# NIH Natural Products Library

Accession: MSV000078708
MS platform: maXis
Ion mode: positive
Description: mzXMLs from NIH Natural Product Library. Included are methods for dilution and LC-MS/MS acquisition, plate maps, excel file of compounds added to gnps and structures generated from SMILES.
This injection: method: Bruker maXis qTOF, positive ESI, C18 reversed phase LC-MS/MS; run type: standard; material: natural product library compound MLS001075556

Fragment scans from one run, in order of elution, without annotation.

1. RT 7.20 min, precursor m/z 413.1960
m/z:
264.189 199.156 193.246 128.957 179.111 371.199 184.894 296.184 187.924 132.068
rel. int.:
999 919 839 799 759 639 480 460 380 340

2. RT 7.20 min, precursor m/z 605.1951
m/z:
537.392 603.403 164.929 243.114 180.945 415.478 538.393 369.204 116.869 602.460 122.064 167.032 538.567 194.027 558.188 181.980 214.988 539.399 335.964 524.294 134.998 387.127 404.813 145.079 263.196 347.817 460.122 515.531
rel. int.:
999 432 274 269 235 230 226 221 207 207 202 197 197 192 187 183 163 163 159 159 154 154 154 144 144 144 135 135

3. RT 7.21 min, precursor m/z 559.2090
m/z:
158.967 113.978 185.889 133.978 556.417 174.908 293.253 499.938 557.398 257.982 324.023 390.372 310.306 398.109 441.232 557.497 230.993 248.858 527.087
rel. int.:
999 853 853 832 832 791 770 707 707 687 666 666 645 645 604 583 458 208 208

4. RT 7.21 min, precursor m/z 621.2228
m/z:
240.961 619.419 579.336 538.407 222.996 578.343 537.394 409.151 446.011 309.329 237.103 242.951 371.153 162.939 233.015 107.968 129.990 309.199 311.296 116.025 186.950 196.946 331.101 386.864 539.385 618.434 128.960 284.938
rel. int.:
999 741 658 649 616 591 541 483 425 391 366 350 350 341 341 333 333 333 333 325 325 325 325 325 325 325 316 300

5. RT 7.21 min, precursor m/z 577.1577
m/z:
575.361 575.407 361.690 409.171 150.941 207.144 411.142 242.947 240.957 371.183 427.330 194.160 243.962 217.863 513.274 137.059 321.848 386.763 418.261 488.488 307.990 575.478 184.986 414.825 550.905
rel. int.:
999 982 913 878 844 844 827 793 775 758 723 706 672 655 655 638 568 551 517 500 448 396 327 293 86

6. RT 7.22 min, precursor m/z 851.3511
m/z:
537.393 538.400 337.238 340.389 586.806 333.961 565.784 519.039 302.863 396.855 429.864 338.350 790.948 184.885 265.954 746.324 804.676 396.352 847.547 337.092 672.903 339.153 360.801 483.814 520.364 773.924 333.161 503.206
rel. int.:
999 558 329 301 273 262 262 251 234 234 234 229 229 223 223 223 223 218 218 212 206 201 201 201 201 201 195 195

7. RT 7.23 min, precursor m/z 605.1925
m/z:
537.388 538.389 603.414 539.406 252.826 197.004 204.004 331.086 130.013 194.995 603.361 184.886 311.316 270.194 332.119 540.397 170.195 380.804 165.978 375.896 532.010 539.419 235.015 439.115 225.039 200.951 541.397 438.331
rel. int.:
999 730 371 341 323 293 275 251 245 245 245 227 221 215 215 215 209 209 203 203 203 203 197 197 191 185 168 161

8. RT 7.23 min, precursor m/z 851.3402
m/z:
537.388 538.390 550.390 116.021 730.004 329.210 387.240 698.927 288.240 674.116 333.131 595.326 668.542 337.103 340.157 288.967 302.866 402.840 539.393 728.983 184.887 808.009 333.230 537.611 668.459 849.325 277.025 291.880
rel. int.:
999 434 331 271 261 244 244 239 228 228 223 223 217 212 212 206 206 206 206 206 201 201 195 190 190 190 185 185

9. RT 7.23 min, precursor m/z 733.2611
m/z:
537.386 190.096 329.108 449.202 222.125 129.985 316.865 417.333 279.085 731.336 439.732 409.229 672.835 128.035 208.981 354.882 470.424 189.089 243.955 481.317 674.462 254.871 273.877 381.290 405.225 577.920 276.932 712.760
rel. int.:
999 578 554 554 541 530 518 505 493 493 481 470 470 457 457 457 457 445 433 433 433 421 421 421 421 421 409 409

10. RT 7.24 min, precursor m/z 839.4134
m/z:
537.390 325.267 837.553 538.405 184.888 265.967 541.819 226.954 315.117 448.962 324.176 369.208 327.294 417.236 677.412 749.851 128.955 521.245 254.881 297.102 313.149 539.388 216.918 334.848 294.935 413.188 474.955 125.875
rel. int.:
999 570 548 488 407 385 355 348 340 340 333 333 318 318 311 311 303 303 296 289 281 281 274 274 266 266 266 252

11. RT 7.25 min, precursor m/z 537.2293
m/z:
369.206 534.367 109.102 425.927 462.262 535.393 201.250 386.233 498.057 496.814 176.174 428.177 440.237 530.170 133.083 205.927 293.296 326.128 162.943 370.209 287.952 299.284 510.010 364.838 497.044 146.962 284.813 372.857
rel. int.:
999 556 481 481 471 462 453 443 434 424 415 415 415 415 405 405 405 405 396 396 368 368 368 358 349 339 339 339

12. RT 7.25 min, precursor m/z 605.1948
m/z:
537.390 603.399 537.181 539.388 283.267 232.962 250.978 287.146 166.977 195.997 179.007 536.365 538.391 603.287 158.957 557.388 445.279 602.382 603.330 540.387 171.102 392.249 530.779 541.128 409.257 336.211 266.145 253.186
rel. int.:
999 638 408 394 348 335 322 322 315 283 276 276 276 276 270 270 263 256 256 243 237 237 230 230 204 197 184 171

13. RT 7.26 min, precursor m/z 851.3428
m/z:
537.388 538.395 337.098 808.007 135.003 175.989 579.741 539.413 329.205 497.874 687.054 716.701 539.388 779.563 339.196 485.189 158.959 333.174 849.588 249.888 515.236 250.180 538.829 539.403 655.972 687.675 335.176 541.410
rel. int.:
999 517 214 183 169 165 165 152 148 145 141 138 131 127 121 121 117 117 117 114 114 110 107 107 107 107 103 103

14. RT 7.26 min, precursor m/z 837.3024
m/z:
537.393 325.278 158.964 533.805 226.947 425.845 296.115 216.924 184.891 335.187 703.485 325.159 538.398 482.195 227.962 507.796 808.008 239.142 434.879 591.292 834.587 282.173 629.429 143.012 835.426 181.947 537.449 539.365
rel. int.:
999 843 822 489 479 468 458 427 416 395 385 364 364 354 343 343 343 333 333 333 333 323 323 312 312 302 302 291

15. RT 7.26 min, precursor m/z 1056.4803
m/z:
537.392 538.397 539.393 540.398 541.391 537.316 537.504
rel. int.:
999 795 327 78 38 14 11

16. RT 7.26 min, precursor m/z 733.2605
m/z:
649.434 279.083 261.072 444.830 134.997 690.277 730.505 363.281 226.950 240.091 243.940 538.395 338.873 553.771 233.079 291.136 622.363 691.852 163.086 673.459 284.340 561.343 626.237 731.536 205.080 346.781 624.500 667.965
rel. int.:
999 847 830 830 813 813 762 745 728 694 660 643 609 609 575 575 558 558 542 542 525 525 525 508 491 474 474 474

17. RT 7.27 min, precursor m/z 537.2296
m/z:
369.204 395.346 535.223 330.224 240.931 489.294 219.207 377.213 535.030 385.172 530.757 430.280 367.756 462.699 527.557 154.967 233.245 393.302 450.515 462.986 501.452 514.433 418.196 458.828 155.121 214.807 287.254 534.763
rel. int.:
999 805 777 749 707 707 680 680 680 666 666 652 638 610 596 583 583 583 583 583 583 583 569 569 555 555 555 555

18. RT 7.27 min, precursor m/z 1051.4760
m/z:
537.394 538.397 539.394 540.395
rel. int.:
999 311 125 21

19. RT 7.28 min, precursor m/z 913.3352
m/z:
399.210 400.214 401.209 379.915 537.395 395.182 164.132 373.169 539.375 169.862 243.080 374.870 502.959 224.875 911.620 272.978 284.897 399.128 715.104 341.178 398.828 399.078 402.202 403.274 265.961 639.199 909.664 194.917
rel. int.:
999 215 143 59 59 55 53 53 53 52 52 52 52 51 50 46 46 46 46 45 45 44 44 44 43 43 43 41

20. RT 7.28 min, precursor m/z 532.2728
m/z:
143.014 118.148 142.953 116.027 144.014 251.158 193.146 529.366 395.180 529.259 115.022 216.982 530.370 140.154 184.894 158.962 406.287 401.428 104.992 497.040
rel. int.:
999 340 285 272 272 272 251 238 231 231 224 224 224 211 204 197 129 122 48 34

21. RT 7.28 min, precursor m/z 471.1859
m/z:
173.123 303.074 116.050 463.551 328.931 468.488 222.963 320.204 371.168 172.119 153.004 355.178 385.178 401.200 469.462 273.093 218.198 377.162 362.178 358.864
rel. int.:
999 899 879 879 859 859 819 819 819 799 739 739 679 640 619 580 539 519 500 420

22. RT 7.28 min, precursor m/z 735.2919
m/z:
733.486 649.429 291.867 539.398 348.805 173.102 537.408 284.824 512.376 669.798 698.501 216.909 538.506 585.677 496.131 617.400 614.065 253.082 343.166 243.064 562.323 675.481 563.513 564.501 668.140 297.147 462.875 538.419
rel. int.:
999 655 644 612 548 537 537 516 494 473 441 419 419 408 398 398 387 365 365 355 344 344 333 322 322 312 290 290

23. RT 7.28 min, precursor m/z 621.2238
m/z:
242.954 411.142 537.395 577.341 240.961 619.424 311.285 578.326 224.940 409.140 618.373 580.342 289.061 224.901 573.398 210.119 249.005 338.866 487.331 613.631 214.256 309.332 222.966 539.383 585.369 198.922 616.227 219.986
rel. int.:
999 846 759 566 539 466 446 446 373 373 373 360 353 346 313 306 306 306 306 293 280 280 273 273 273 266 266 260

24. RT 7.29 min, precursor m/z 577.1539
m/z:
240.952 242.954 404.236 411.148 409.221 156.988 357.203 186.948 188.937 189.049 463.290 410.158 548.109 223.947 162.969 409.145 155.064 128.955 574.723 297.065 376.726 218.995 368.019 169.945 422.157 575.400 575.375 246.971
rel. int.:
999 626 604 582 571 560 560 549 516 505 439 428 417 395 351 351 340 329 329 318 307 296 285 274 263 241 198 55

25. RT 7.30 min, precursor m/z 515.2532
m/z:
143.016 105.002 115.022 133.031 161.026 144.020 116.026 145.007 119.012 107.966 469.238 126.136 133.090 117.074 134.036 135.030 106.002 194.151 330.208 158.962 271.173 106.992 310.818 144.047 277.800
rel. int.:
999 931 692 351 266 166 106 97 93 84 69 63 62 60 56 55 53 51 51 50 50 47 45 44 44

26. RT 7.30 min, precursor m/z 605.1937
m/z:
537.393 538.404 539.384 538.354 603.417 177.110 212.996 162.964 162.936 521.345 129.990 332.830 173.084 370.191 315.177 600.602 390.018 569.335 183.002 282.270 201.946 435.270 230.007 235.952 540.402 133.085 493.223 413.670
rel. int.:
999 392 361 305 293 178 178 174 170 166 159 159 155 155 151 151 143 143 131 131 127 127 123 119 119 111 111 107

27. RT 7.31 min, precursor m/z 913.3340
m/z:
399.209 400.212 537.393 215.230 603.371 265.964 270.027 395.215 506.349 123.940 687.389 436.300 156.137 230.995 299.154 198.255 270.963 200.957 397.198 402.201 397.307 130.986 219.968 266.802 323.106 909.634 256.067 399.059
rel. int.:
999 377 360 229 229 221 201 201 201 188 188 184 176 172 168 164 164 160 160 160 151 147 143 143 143 143 139 139

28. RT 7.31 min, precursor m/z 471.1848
m/z:
135.005 202.860 281.221 468.368 200.058 172.113 402.206 184.894 187.962 218.110
rel. int.:
999 826 787 749 691 672 615 500 327 230

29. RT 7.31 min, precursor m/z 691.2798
m/z:
537.392 306.991 194.884 173.073 270.862 101.095 505.413 656.427 344.928 275.014 538.421 218.919 621.396 121.010 311.296 537.943 538.378 605.235 605.417 675.445 689.499 334.812 688.809 689.447 291.221 388.690 539.130 238.863
rel. int.:
999 940 867 720 705 676 661 646 632 617 588 573 558 544 500 485 441 441 441 426 411 382 382 382 353 353 353 323

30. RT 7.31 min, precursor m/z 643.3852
m/z:
538.388 137.008 391.296 537.399 606.388 641.433 284.260 244.282 561.418 121.014 606.916 562.408 172.025 392.311 105.979 235.995 152.999 596.521 118.992 587.244 607.425 171.006 374.292 624.044 373.311 311.303 284.834 139.009
rel. int.:
999 749 616 566 558 524 500 441 441 416 416 408 391 391 358 358 350 350 341 341 333 308 308 308 291 283 275 266

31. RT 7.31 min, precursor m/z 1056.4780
m/z:
538.397 537.394 539.394 540.396 541.389 536.874
rel. int.:
999 957 382 112 25 13

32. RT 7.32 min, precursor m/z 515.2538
m/z:
143.016 115.021 105.001 145.012 133.033 144.017 112.044 142.972 119.015 163.023 137.043 104.862 134.035 389.228 161.027 129.967 224.881 419.307 280.074 121.109
rel. int.:
999 419 177 150 145 88 63 60 58 55 53 46 45 45 44 39 36 34 31 30

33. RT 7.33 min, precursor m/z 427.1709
m/z:
273.162 380.405 95.969 385.175 371.168 311.292 300.277 425.480 411.317 301.302 142.936 262.177 416.756 331.792 380.436
rel. int.:
999 651 620 620 575 545 515 515 454 439 424 394 379 212 121

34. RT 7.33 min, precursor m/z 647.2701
m/z:
154.003 304.152 106.973 586.275 607.376 562.432 122.011 424.200 612.912 120.995 577.317 460.800 217.120 226.957 137.003 171.012 554.615 644.377 645.600 222.954 318.788 374.296 379.993 626.875 561.366 138.180 434.290 527.392
rel. int.:
999 893 833 787 787 772 681 681 681 606 606 590 560 560 545 545 545 545 545 530 530 530 515 500 469 454 454 454

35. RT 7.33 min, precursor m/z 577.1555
m/z:
240.957 409.138 156.946 335.285 286.061 575.415 170.925 123.044 575.363 341.230 178.070 325.202 473.308 501.381 242.954 249.118 277.021 411.152 194.801 222.951 247.268 574.418 243.962 277.976 574.367 274.137 221.148 469.225
rel. int.:
999 574 462 453 435 435 416 407 398 379 370 370 370 342 333 333 333 314 305 278 278 278 268 268 250 231 204 120

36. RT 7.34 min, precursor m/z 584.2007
m/z:
201.943 242.952 297.906 111.876 283.275 341.245 513.368 563.523 158.966 496.300 581.341 582.623 524.239 545.113 133.076 357.214 243.940 501.363 467.407 413.156 515.865 110.145 453.841 450.667 413.128 456.164 455.743
rel. int.:
999 941 922 807 768 768 730 730 711 711 692 692 673 653 634 615 595 595 519 442 403 384 346 326 288 250 192

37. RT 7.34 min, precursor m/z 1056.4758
m/z:
537.393 538.397 539.395 540.396 541.400 539.164 369.204
rel. int.:
999 953 510 120 31 12 10

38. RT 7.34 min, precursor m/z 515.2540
m/z:
143.015 115.023 144.019 133.034 105.000 145.012 161.025 116.128 115.959 285.822 311.851 117.022 116.025 301.202 404.344 103.035 142.162 313.300 143.045 134.035 144.827 185.194 122.892 142.979 162.936 226.957 335.205 138.833
rel. int.:
999 329 216 210 174 78 68 58 49 49 47 45 43 43 42 41 41 41 40 39 38 38 37 36 36 36 36 35

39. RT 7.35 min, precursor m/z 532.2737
m/z:
143.014 144.019 114.998 145.009 158.964 530.396 119.083 247.090 489.751 308.744 530.235 155.072 192.986 397.795 140.147 134.001 193.022 284.817 161.025 331.180 142.829 115.023 352.850 204.118 395.002 471.245 530.359 403.176
rel. int.:
999 573 550 550 550 550 528 528 528 505 505 471 471 471 460 438 438 393 382 382 370 337 326 314 292 281 146 135

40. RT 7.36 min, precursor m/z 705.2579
m/z:
537.379 215.099 596.497 701.962 244.124 570.342 184.891 217.144 233.179 387.138 214.994 619.736 703.645 537.410 567.793 625.372 431.747 538.393 342.172 468.385 252.905 156.946 219.827 642.409 620.385 649.800 539.066 138.028
rel. int.:
999 504 495 486 458 448 411 355 318 308 299 299 261 252 252 243 234 234 215 215 205 196 196 196 187 178 159 121

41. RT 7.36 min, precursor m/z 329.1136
m/z:
136.936 162.936 180.946 108.092 190.943 122.916 132.968 102.912 164.924 148.957 194.968 231.001 104.911 275.034 138.979 326.186 168.969 222.990 145.163 157.003 184.943 219.010 148.935 186.978 116.934 144.990 154.960 220.973
rel. int.:
999 874 791 656 572 562 531 500 500 489 479 479 458 458 448 448 437 437 427 416 416 416 385 385 375 354 354 343

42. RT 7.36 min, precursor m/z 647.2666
m/z:
562.410 537.379 121.008 382.266 585.350 485.111 408.300 604.388 157.103 579.304 563.391 137.012 227.104 538.397 201.019 526.758 645.501 176.103 491.355 130.163 170.941 322.162 537.386 586.473 645.328 130.140 360.234 643.630
rel. int.:
999 880 863 812 812 762 711 694 677 677 660 643 643 643 609 576 576 559 559 542 542 491 491 491 457 423 423 423

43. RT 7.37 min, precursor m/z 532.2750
m/z:
143.015 115.024 129.990 513.616 128.960 466.315 104.999 132.161 369.208 161.022 399.174 144.019 370.053 530.365 155.990 397.180 529.369 265.202 385.171
rel. int.:
999 663 491 422 379 379 353 353 327 319 293 284 284 276 258 258 258 207 146

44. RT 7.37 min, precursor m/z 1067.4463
m/z:
554.368 553.368 537.385 537.412 539.388 555.370 163.020 274.800 276.022 340.176 550.334 369.196 135.007 385.065 329.249 866.593 105.070 243.943 403.052 536.292 221.971 528.348 552.419 552.639 556.363 317.289 439.828 538.392
rel. int.:
999 978 382 364 319 179 134 132 127 127 124 119 116 116 111 108 103 103 100 100 95 95 95 95 90 87 87 87

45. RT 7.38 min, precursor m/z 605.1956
m/z:
603.443 537.390 538.405 517.376 238.761 334.193 198.987 603.348 478.457 162.936 351.039 376.297 222.992 496.167 537.270 180.973 464.199 515.259 214.985 537.302 174.130 459.144 471.331 536.371 323.944 437.232 518.381 539.387
rel. int.:
999 620 541 167 152 144 125 123 120 118 118 118 115 112 110 107 107 107 102 102 94 94 92 92 89 89 89 89

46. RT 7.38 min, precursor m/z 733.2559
m/z:
673.468 280.094 233.077 206.096 234.076 548.385 284.817 251.090 223.108 189.090 188.085 622.379 618.403 268.880 298.089 185.886 399.269 279.076 410.277 504.054 689.311 249.153 537.405 195.065 373.265 505.248 562.347 731.508
rel. int.:
999 537 425 402 402 402 365 358 350 343 328 328 320 313 313 306 306 291 291 283 283 276 276 268 268 261 261 261

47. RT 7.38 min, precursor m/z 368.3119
m/z:
133.106 298.803 311.285 144.088 184.891 324.331 203.033
rel. int.:
999 908 908 840 704 613 114

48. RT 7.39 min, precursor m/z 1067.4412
m/z:
553.369 537.398 555.368 554.372 556.368 482.008 440.154 552.438 184.883 329.242 451.711 216.912 425.874 1064.557 129.991 556.529 699.991 282.949 345.908 553.093 553.550 538.397 539.399 419.989 551.129 163.109 336.164 532.350
rel. int.:
999 625 334 320 259 198 162 162 158 158 158 155 155 155 151 151 151 144 144 140 140 133 133 129 126 122 119 119

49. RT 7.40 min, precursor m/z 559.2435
m/z:
324.947 414.225 481.671 301.229 402.705 230.741 312.294 233.118 557.436 525.338 532.653 557.262 184.886 161.919 557.384 491.903 450.046 549.443 175.119 530.716 412.250 104.872 545.559 553.093 247.818 270.898
rel. int.:
999 929 929 906 906 882 859 836 836 813 674 674 627 604 557 534 511 511 441 418 395 325 325 279 116 116

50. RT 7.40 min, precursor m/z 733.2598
m/z:
234.087 261.075 673.478 506.286 215.081 561.322 237.069 731.425 280.861 674.463 279.080 536.730 193.087 205.083 481.248 621.382 617.369 242.844 615.190 189.090 162.106 537.390 731.500 235.088 538.391 165.968 470.153 703.476
rel. int.:
999 893 869 858 752 741 694 623 611 611 576 576 564 564 564 564 552 517 517 505 493 493 493 482 482 470 470 458

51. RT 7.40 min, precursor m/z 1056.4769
m/z:
537.394 538.396 539.396 540.397 541.395
rel. int.:
999 871 404 107 18
